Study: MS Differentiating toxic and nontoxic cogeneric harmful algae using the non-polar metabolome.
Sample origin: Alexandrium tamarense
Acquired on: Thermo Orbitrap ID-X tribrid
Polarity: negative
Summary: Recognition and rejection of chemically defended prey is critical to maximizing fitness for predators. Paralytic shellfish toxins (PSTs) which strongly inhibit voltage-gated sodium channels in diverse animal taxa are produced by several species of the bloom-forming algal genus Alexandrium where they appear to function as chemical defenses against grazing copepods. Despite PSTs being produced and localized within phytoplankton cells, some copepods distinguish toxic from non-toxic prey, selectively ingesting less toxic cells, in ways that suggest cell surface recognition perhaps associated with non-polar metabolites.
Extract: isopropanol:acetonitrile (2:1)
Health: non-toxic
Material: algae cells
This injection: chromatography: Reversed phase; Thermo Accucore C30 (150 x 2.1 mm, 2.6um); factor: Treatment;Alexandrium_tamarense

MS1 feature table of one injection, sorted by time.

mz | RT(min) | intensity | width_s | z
482.860 | 0.75 | 1.4e5 | 5 | 1
289.949 | 0.75 | 1.4e5 | 6 | -
492.889 | 0.75 | 1.4e5 | 7 | -
466.893 | 0.75 | 1.2e5 | 4 | -
314.794 | 0.75 | 1.1e5 | 3 | -
326.920 | 0.75 | 1.1e5 | 4 | -
208.906 | 0.75 | 1.1e5 | 5 | -
387.133 | 0.75 | 1.1e5 | 7 | -
392.871 | 0.75 | 1.0e5 | 4 | -
321.889 | 0.75 | 1.0e5 | 3 | -
344.880 | 0.75 | 1.0e5 | 4 | -
152.973 | 0.75 | 1.0e5 | 5 | -
394.200 | 0.75 | 1.0e5 | 6 | -
449.082 | 0.75 | 9.8e4 | 7 | -
225.906 | 0.75 | 9.7e4 | 8 | -
177.990 | 0.75 | 9.1e4 | 6 | -
516.084 | 0.75 | 8.7e4 | 7 | -
208.845 | 0.75 | 8.6e4 | 3 | -
268.096 | 0.75 | 7.9e4 | 5 | -
276.028 | 0.75 | 7.7e4 | 7 | -
182.870 | 0.75 | 7.7e4 | 4 | -
266.925 | 0.76 | 4.6e5 | 6 | 1
234.841 | 0.76 | 3.3e5 | 5 | -
444.898 | 0.76 | 3.3e5 | 6 | 1
388.876 | 0.76 | 3.1e5 | 5 | 1
274.896 | 0.76 | 3.1e5 | 4 | -
377.911 | 0.76 | 3.0e5 | 6 | -
398.905 | 0.76 | 3.0e5 | 6 | 1
284.925 | 0.76 | 2.9e5 | 4 | -
232.844 | 0.76 | 2.5e5 | 5 | 1
181.017 | 0.76 | 2.4e5 | 8 | -
165.940 | 0.76 | 2.4e5 | 6 | -
367.882 | 0.76 | 2.2e5 | 6 | 1
264.868 | 0.76 | 1.9e5 | 4 | -
268.802 | 0.76 | 1.8e5 | 3 | -
150.947 | 0.76 | 1.7e5 | 4 | -
342.883 | 0.76 | 1.7e5 | 3 | -
312.857 | 0.76 | 1.6e5 | 5 | -
332.854 | 0.76 | 1.6e5 | 5 | -
286.922 | 0.76 | 1.6e5 | 4 | -
322.825 | 0.76 | 1.5e5 | 3 | -
212.940 | 0.76 | 1.5e5 | 5 | -
446.835 | 0.76 | 1.5e5 | 4 | -
512.886 | 0.76 | 1.4e5 | 4 | -
378.847 | 0.76 | 1.4e5 | 5 | -
326.820 | 0.76 | 1.2e5 | 4 | -
458.861 | 0.76 | 1.2e5 | 3 | -
296.036 | 0.76 | 1.2e5 | 7 | -
342.943 | 0.76 | 1.2e5 | 8 | -
266.804 | 0.76 | 1.1e5 | 3 | -
159.905 | 0.76 | 1.1e5 | 6 | -
382.842 | 0.76 | 1.0e5 | 4 | -
438.804 | 0.76 | 9.6e4 | 3 | -
316.791 | 0.76 | 9.6e4 | 3 | -
522.915 | 0.76 | 9.5e4 | 6 | -
336.849 | 0.76 | 9.4e4 | 3 | -
182.046 | 0.76 | 9.1e4 | 8 | -
474.828 | 0.76 | 9.0e4 | 4 | -
268.862 | 0.76 | 8.8e4 | 3 | -
362.940 | 0.76 | 8.6e4 | 4 | -
390.813 | 0.76 | 8.3e4 | 3 | -
302.828 | 0.76 | 8.2e4 | 3 | -
180.973 | 0.76 | 8.1e4 | 4 | -
314.854 | 0.76 | 7.9e4 | 4 | -
408.934 | 0.77 | 2.3e5 | 7 | 1
222.969 | 0.77 | 2.2e5 | 6 | -
266.865 | 0.77 | 2.2e5 | 4 | -
248.865 | 0.77 | 1.7e5 | 6 | -
227.967 | 0.77 | 1.6e5 | 6 | -
448.832 | 0.77 | 1.6e5 | 4 | -
269.892 | 0.77 | 1.5e5 | 6 | -
480.863 | 0.77 | 1.4e5 | 5 | -
504.855 | 0.77 | 1.4e5 | 5 | -
312.067 | 0.77 | 1.3e5 | 7 | -
434.870 | 0.77 | 1.2e5 | 6 | -
472.831 | 0.77 | 1.1e5 | 4 | -
456.864 | 0.77 | 1.1e5 | 5 | -
163.002 | 0.77 | 1.1e5 | 6 | -
413.118 | 0.77 | 9.5e4 | 7 | -
191.922 | 0.77 | 9.2e4 | 4 | -
558.878 | 0.77 | 9.2e4 | 6 | -
514.884 | 0.77 | 9.0e4 | 4 | -
360.847 | 0.77 | 8.7e4 | 4 | -
196.025 | 0.77 | 8.6e4 | 9 | -
481.864 | 0.77 | 7.9e4 | 6 | -
283.915 | 0.77 | 7.7e4 | 3 | -
356.852 | 0.77 | 7.7e4 | 5 | -
311.074 | 0.77 | 7.6e4 | 6 | -
330.917 | 0.78 | 3.6e5 | 4 | 1
454.927 | 0.78 | 2.5e5 | 7 | 1
346.133 | 0.78 | 2.2e5 | 9 | -
490.892 | 0.78 | 1.6e5 | 7 | -
380.905 | 0.78 | 1.5e5 | 8 | -
271.889 | 0.78 | 1.2e5 | 7 | -
351.117 | 0.78 | 8.8e4 | 7 | -
494.826 | 0.78 | 8.4e4 | 4 | -
484.857 | 0.78 | 8.1e4 | 5 | -
162.842 | 0.79 | 1.2e5 | 3 | -
179.056 | 0.79 | 1.1e5 | 12 | -
152.944 | 0.79 | 8.5e4 | 6 | -
321.038 | 0.79 | 3.1e5 | 7 | -
207.007 | 0.79 | 3.0e5 | 8 | -
168.836 | 0.79 | 2.1e5 | 33 | -
212.057 | 0.79 | 1.7e5 | 9 | -
172.830 | 0.79 | 1.6e5 | 12 | -
209.004 | 0.79 | 1.2e5 | 6 | -
323.035 | 0.79 | 8.6e4 | 7 | -
340.946 | 0.80 | 4.3e5 | 8 | 1
296.078 | 0.80 | 3.4e5 | 5 | -
297.869 | 0.80 | 2.4e5 | 6 | -
227.060 | 0.80 | 2.0e5 | 8 | -
328.062 | 0.80 | 2.0e5 | 9 | -
165.022 | 0.80 | 1.9e5 | 12 | -
268.041 | 0.80 | 1.8e5 | 8 | -
264.052 | 0.80 | 1.7e5 | 7 | -
374.221 | 0.80 | 1.6e5 | 6 | -
301.863 | 0.80 | 1.2e5 | 7 | -
432.142 | 0.80 | 1.2e5 | 11 | -
296.122 | 0.80 | 1.1e5 | 10 | -
456.925 | 0.80 | 1.1e5 | 8 | -
376.218 | 0.80 | 9.1e4 | 3 | -
351.104 | 0.80 | 8.8e4 | 8 | -
264.125 | 0.80 | 8.7e4 | 6 | -
263.070 | 0.80 | 7.5e4 | 5 | -
723.503 | 0.81 | 4.2e5 | 12 | -
391.153 | 0.81 | 3.1e5 | 6 | -
407.112 | 0.81 | 2.9e5 | 5 | -
209.834 | 0.81 | 2.5e5 | 7 | -
299.866 | 0.81 | 2.3e5 | 5 | -
167.002 | 0.81 | 2.1e5 | 8 | -
500.921 | 0.81 | 2.0e5 | 8 | 1
293.080 | 0.81 | 1.6e5 | 4 | -
333.111 | 0.81 | 1.5e5 | 7 | -
375.121 | 0.81 | 1.5e5 | 6 | -
287.114 | 0.81 | 1.5e5 | 8 | -
157.863 | 0.81 | 1.4e5 | 9 | -
433.127 | 0.81 | 1.3e5 | 4 | -
281.062 | 0.81 | 1.3e5 | 7 | -
164.839 | 0.81 | 1.3e5 | 7 | -
269.044 | 0.81 | 1.3e5 | 3 | -
303.101 | 0.81 | 1.1e5 | 6 | -
192.067 | 0.81 | 1.1e5 | 6 | -
309.111 | 0.81 | 1.1e5 | 5 | -
280.047 | 0.81 | 1.1e5 | 4 | -
471.143 | 0.81 | 1.0e5 | 3 | -
433.118 | 0.81 | 9.8e4 | 8 | -
337.106 | 0.81 | 9.5e4 | 3 | -
434.195 | 0.81 | 8.9e4 | 9 | -
331.009 | 0.81 | 8.8e4 | 2 | -
197.082 | 0.81 | 8.3e4 | 14 | -
324.145 | 0.81 | 8.1e4 | 4 | -
291.065 | 0.81 | 8.0e4 | 5 | -
415.138 | 0.82 | 4.1e5 | 4 | -
279.064 | 0.82 | 3.7e5 | 6 | -
371.127 | 0.82 | 3.4e5 | 6 | -
163.840 | 0.82 | 3.4e5 | 7 | -
361.142 | 0.82 | 3.0e5 | 5 | -
343.139 | 0.82 | 2.8e5 | 8 | -
407.148 | 0.82 | 2.3e5 | 6 | -
313.130 | 0.82 | 1.9e5 | 6 | -
343.116 | 0.82 | 1.9e5 | 5 | -
253.109 | 0.82 | 1.8e5 | 7 | -
351.121 | 0.82 | 1.8e5 | 5 | -
393.169 | 0.82 | 1.8e5 | 6 | -
451.138 | 0.82 | 1.8e5 | 6 | -
466.186 | 0.82 | 1.7e5 | 4 | -
457.164 | 0.82 | 1.7e5 | 7 | -
347.126 | 0.82 | 1.6e5 | 6 | -
332.150 | 0.82 | 1.5e5 | 2 | -
393.155 | 0.82 | 1.5e5 | 8 | -
365.137 | 0.82 | 1.4e5 | 7 | -
369.111 | 0.82 | 1.4e5 | 5 | -
399.122 | 0.82 | 1.3e5 | 6 | -
367.140 | 0.82 | 1.3e5 | 9 | -
365.101 | 0.82 | 1.2e5 | 8 | -
200.999 | 0.82 | 1.2e5 | 8 | -
413.174 | 0.82 | 1.1e5 | 5 | -
323.090 | 0.82 | 1.1e5 | 2 | -
443.148 | 0.82 | 1.1e5 | 7 | -
423.125 | 0.82 | 1.1e5 | 5 | -
441.133 | 0.82 | 1.0e5 | 8 | -
187.083 | 0.82 | 1.0e5 | 13 | -
484.184 | 0.82 | 1.0e5 | 3 | -
363.139 | 0.82 | 1.0e5 | 3 | -
373.124 | 0.82 | 9.9e4 | 7 | -
321.111 | 0.82 | 9.7e4 | 6 | -
320.045 | 0.82 | 9.4e4 | 5 | -
354.096 | 0.82 | 9.3e4 | 10 | -
449.159 | 0.82 | 9.2e4 | 5 | -
238.072 | 0.82 | 9.1e4 | 6 | -
276.101 | 0.82 | 9.0e4 | 8 | -
375.139 | 0.82 | 9.0e4 | 4 | -
391.116 | 0.82 | 8.7e4 | 6 | -
451.198 | 0.82 | 8.5e4 | 7 | -
349.129 | 0.82 | 8.5e4 | 4 | -
327.100 | 0.82 | 8.3e4 | 5 | -
419.171 | 0.82 | 8.3e4 | 3 | -
507.157 | 0.83 | 3.1e5 | 6 | -
173.030 | 0.83 | 3.1e5 | 13 | -
423.143 | 0.83 | 3.0e5 | 5 | -
419.148 | 0.83 | 2.9e5 | 6 | -
279.124 | 0.83 | 2.5e5 | 6 | -
501.191 | 0.83 | 2.2e5 | 6 | -
433.164 | 0.83 | 2.0e5 | 7 | -
509.154 | 0.83 | 1.9e5 | 5 | -
409.127 | 0.83 | 1.8e5 | 7 | -
377.137 | 0.83 | 1.8e5 | 6 | -
489.191 | 0.83 | 1.8e5 | 6 | -
435.143 | 0.83 | 1.7e5 | 6 | -
403.117 | 0.83 | 1.6e5 | 6 | -
387.122 | 0.83 | 1.6e5 | 7 | -
525.168 | 0.83 | 1.5e5 | 6 | -
409.164 | 0.83 | 1.5e5 | 6 | -
407.184 | 0.83 | 1.4e5 | 6 | -
365.160 | 0.83 | 1.4e5 | 9 | -
349.106 | 0.83 | 1.4e5 | 7 | -
261.138 | 0.83 | 1.4e5 | 6 | -
333.134 | 0.83 | 1.3e5 | 9 | -
239.761 | 0.83 | 1.2e5 | 7 | -
413.137 | 0.83 | 1.2e5 | 7 | -
435.099 | 0.83 | 1.1e5 | 5 | -
473.159 | 0.83 | 1.1e5 | 4 | -
451.175 | 0.83 | 1.1e5 | 6 | -
335.127 | 0.83 | 1.1e5 | 4 | -
485.177 | 0.83 | 1.1e5 | 4 | -
415.117 | 0.83 | 1.0e5 | 4 | -
393.150 | 0.83 | 9.9e4 | 5 | -
439.153 | 0.83 | 9.9e4 | 8 | -
437.195 | 0.83 | 9.9e4 | 6 | -
281.103 | 0.83 | 9.5e4 | 10 | -
455.148 | 0.83 | 9.3e4 | 8 | -
425.158 | 0.83 | 9.2e4 | 8 | -
515.170 | 0.83 | 9.1e4 | 4 | -
437.159 | 0.83 | 9.0e4 | 5 | -
345.111 | 0.83 | 8.9e4 | 6 | -
271.119 | 0.83 | 8.8e4 | 7 | -
352.995 | 0.83 | 8.6e4 | 4 | -
347.090 | 0.83 | 8.2e4 | 5 | -
315.100 | 0.83 | 8.0e4 | 3 | -
475.211 | 0.83 | 7.8e4 | 5 | -
393.132 | 0.84 | 3.1e5 | 5 | -
387.158 | 0.84 | 2.9e5 | 6 | 1
421.128 | 0.84 | 2.9e5 | 6 | -
471.180 | 0.84 | 2.9e5 | 6 | -
731.320 | 0.84 | 2.8e5 | 4 | 1
373.142 | 0.84 | 2.7e5 | 7 | -
401.137 | 0.84 | 2.3e5 | 5 | -
307.096 | 0.84 | 2.3e5 | 6 | -
381.132 | 0.84 | 2.1e5 | 8 | -
361.165 | 0.84 | 2.1e5 | 7 | -
335.150 | 0.84 | 1.8e5 | 9 | -
724.506 | 0.84 | 1.7e5 | 8 | -
353.137 | 0.84 | 1.7e5 | 4 | -
429.169 | 0.84 | 1.7e5 | 7 | -
385.142 | 0.84 | 1.6e5 | 7 | -
355.132 | 0.84 | 1.4e5 | 8 | -
487.175 | 0.84 | 1.4e5 | 6 | -
395.127 | 0.84 | 1.4e5 | 4 | -
307.119 | 0.84 | 1.4e5 | 9 | -
405.150 | 0.84 | 1.3e5 | 4 | -
497.335 | 0.84 | 1.3e5 | 8 | -
361.106 | 0.84 | 1.3e5 | 6 | -
377.174 | 0.84 | 1.3e5 | 4 | -
535.152 | 0.84 | 1.2e5 | 6 | -
339.145 | 0.84 | 1.2e5 | 8 | -
331.122 | 0.84 | 1.2e5 | 7 | -
447.180 | 0.84 | 1.2e5 | 7 | -
162.842 | 0.84 | 1.1e5 | 2 | -
473.177 | 0.84 | 1.1e5 | 3 | -
399.158 | 0.84 | 1.1e5 | 7 | -
505.222 | 0.84 | 1.0e5 | 9 | -
463.211 | 0.84 | 9.9e4 | 6 | -
417.132 | 0.84 | 9.9e4 | 8 | -
435.165 | 0.84 | 9.5e4 | 4 | -
417.169 | 0.84 | 9.5e4 | 7 | -
431.185 | 0.84 | 9.4e4 | 6 | -
421.144 | 0.84 | 8.9e4 | 4 | -
467.160 | 0.84 | 8.8e4 | 4 | -
235.098 | 0.84 | 8.8e4 | 9 | -
183.066 | 0.84 | 8.8e4 | 6 | -
469.164 | 0.84 | 8.3e4 | 5 | -
425.138 | 0.84 | 8.1e4 | 7 | -
409.101 | 0.84 | 7.8e4 | 6 | -
483.180 | 0.85 | 2.9e5 | 5 | -
757.344 | 0.85 | 2.3e5 | 9 | 1
309.135 | 0.85 | 2.3e5 | 8 | -
353.160 | 0.85 | 2.2e5 | 7 | -
421.164 | 0.85 | 2.2e5 | 6 | -
351.145 | 0.85 | 2.0e5 | 9 | -
485.196 | 0.85 | 2.0e5 | 6 | -
445.164 | 0.85 | 2.0e5 | 6 | -
747.316 | 0.85 | 2.0e5 | 6 | 1
363.145 | 0.85 | 1.8e5 | 8 | -
355.140 | 0.85 | 1.5e5 | 8 | -
773.339 | 0.85 | 1.4e5 | 8 | -
469.201 | 0.85 | 1.4e5 | 6 | -
425.174 | 0.85 | 1.4e5 | 6 | -
349.142 | 0.85 | 1.3e5 | 7 | -
243.756 | 0.85 | 1.2e5 | 6 | -
405.169 | 0.85 | 1.2e5 | 9 | -
357.147 | 0.85 | 1.2e5 | 7 | -
779.305 | 0.85 | 1.2e5 | 8 | -
379.153 | 0.85 | 1.2e5 | 6 | -
481.209 | 0.85 | 1.2e5 | 3 | -
447.143 | 0.85 | 1.2e5 | 6 | -
577.242 | 0.85 | 1.1e5 | 5 | -
441.169 | 0.85 | 1.1e5 | 7 | -
435.202 | 0.85 | 1.1e5 | 5 | -
520.150 | 0.85 | 1.1e5 | 3 | -
729.305 | 0.85 | 1.1e5 | 9 | -
437.114 | 0.85 | 1.1e5 | 4 | -
423.135 | 0.85 | 1.0e5 | 5 | -
423.166 | 0.85 | 1.0e5 | 7 | -
491.206 | 0.85 | 1.0e5 | 6 | -
457.200 | 0.85 | 1.0e5 | 4 | -
950.675 | 0.85 | 9.9e4 | 11 | -
467.170 | 0.85 | 9.4e4 | 4 | -
461.195 | 0.85 | 9.2e4 | 6 | -
365.119 | 0.85 | 9.1e4 | 6 | -
421.187 | 0.85 | 9.0e4 | 9 | -
178.051 | 0.85 | 8.6e4 | 6 | -
419.208 | 0.85 | 7.5e4 | 12 | -
359.150 | 0.86 | 3.6e5 | 8 | -
311.150 | 0.86 | 3.1e5 | 7 | -
259.119 | 0.86 | 2.8e5 | 8 | -
493.186 | 0.86 | 2.6e5 | 6 | -
517.186 | 0.86 | 1.9e5 | 7 | 1
337.166 | 0.86 | 1.9e5 | 8 | -
433.145 | 0.86 | 1.9e5 | 5 | -
487.211 | 0.86 | 1.6e5 | 6 | -
473.196 | 0.86 | 1.5e5 | 6 | -
383.171 | 0.86 | 1.5e5 | 7 | -
173.435 | 0.86 | 1.5e5 | 11 | -
311.114 | 0.86 | 1.4e5 | 8 | -
477.191 | 0.86 | 1.4e5 | 7 | -
154.869 | 0.86 | 1.4e5 | 7 | -
455.185 | 0.86 | 1.3e5 | 10 | -
375.158 | 0.86 | 1.3e5 | 7 | -
203.799 | 0.86 | 1.3e5 | 6 | -
759.360 | 0.86 | 1.2e5 | 7 | -
763.310 | 0.86 | 1.2e5 | 8 | -
292.083 | 0.86 | 1.1e5 | 6 | -
379.140 | 0.86 | 1.0e5 | 8 | -
181.087 | 0.86 | 1.0e5 | 7 | -
695.344 | 0.86 | 1.0e5 | 6 | -
461.159 | 0.86 | 9.9e4 | 6 | -
349.165 | 0.86 | 9.3e4 | 9 | -
508.160 | 0.86 | 9.3e4 | 4 | -
519.157 | 0.86 | 9.1e4 | 2 | -
727.334 | 0.86 | 9.0e4 | 7 | -
403.176 | 0.86 | 8.8e4 | 9 | -
317.139 | 0.86 | 8.6e4 | 8 | -
421.200 | 0.86 | 8.4e4 | 5 | -
439.130 | 0.86 | 8.1e4 | 6 | -
401.174 | 0.86 | 7.8e4 | 3 | -
321.092 | 0.87 | 3.9e5 | 6 | 1
741.349 | 0.87 | 3.4e5 | 11 | 1
415.153 | 0.87 | 3.3e5 | 7 | 1
403.153 | 0.87 | 3.2e5 | 7 | -
363.121 | 0.87 | 2.9e5 | 7 | -
352.140 | 0.87 | 2.6e5 | 6 | -
467.187 | 0.87 | 2.5e5 | 6 | -
195.103 | 0.87 | 2.2e5 | 6 | -
466.194 | 0.87 | 2.0e5 | 6 | -
379.176 | 0.87 | 1.8e5 | 8 | -
499.175 | 0.87 | 1.6e5 | 6 | -
663.354 | 0.87 | 1.6e5 | 10 | -
229.091 | 0.87 | 1.5e5 | 6 | -
459.180 | 0.87 | 1.4e5 | 5 | -
443.185 | 0.87 | 1.4e5 | 8 | -
745.300 | 0.87 | 1.3e5 | 8 | -
288.937 | 0.87 | 1.3e5 | 21 | -
725.318 | 0.87 | 1.2e5 | 7 | -
301.085 | 0.87 | 1.2e5 | 7 | -
503.206 | 0.87 | 1.2e5 | 8 | -
481.185 | 0.87 | 1.2e5 | 6 | -
371.171 | 0.87 | 1.2e5 | 9 | -
449.195 | 0.87 | 1.2e5 | 7 | -
413.182 | 0.87 | 1.2e5 | 8 | -
369.155 | 0.87 | 1.1e5 | 16 | -
169.087 | 0.87 | 1.1e5 | 7 | -
433.200 | 0.87 | 1.1e5 | 5 | -
773.376 | 0.87 | 1.1e5 | 6 | -
491.162 | 0.87 | 1.1e5 | 7 | -
249.114 | 0.87 | 1.1e5 | 9 | -
743.329 | 0.87 | 1.0e5 | 7 | -
777.326 | 0.87 | 1.0e5 | 8 | -
321.134 | 0.87 | 1.0e5 | 5 | -
451.211 | 0.87 | 9.5e4 | 4 | -
301.145 | 0.87 | 9.0e4 | 11 | -
740.337 | 0.87 | 8.9e4 | 10 | -
281.140 | 0.87 | 8.6e4 | 7 | -
419.184 | 0.87 | 8.2e4 | 8 | -
565.242 | 0.87 | 8.1e4 | 3 | -
269.140 | 0.87 | 7.8e4 | 8 | -
775.355 | 0.87 | 7.7e4 | 7 | -
507.201 | 0.87 | 7.6e4 | 5 | -
431.148 | 0.88 | 3.8e5 | 7 | -
265.109 | 0.88 | 3.0e5 | 7 | -
319.155 | 0.88 | 2.1e5 | 9 | -
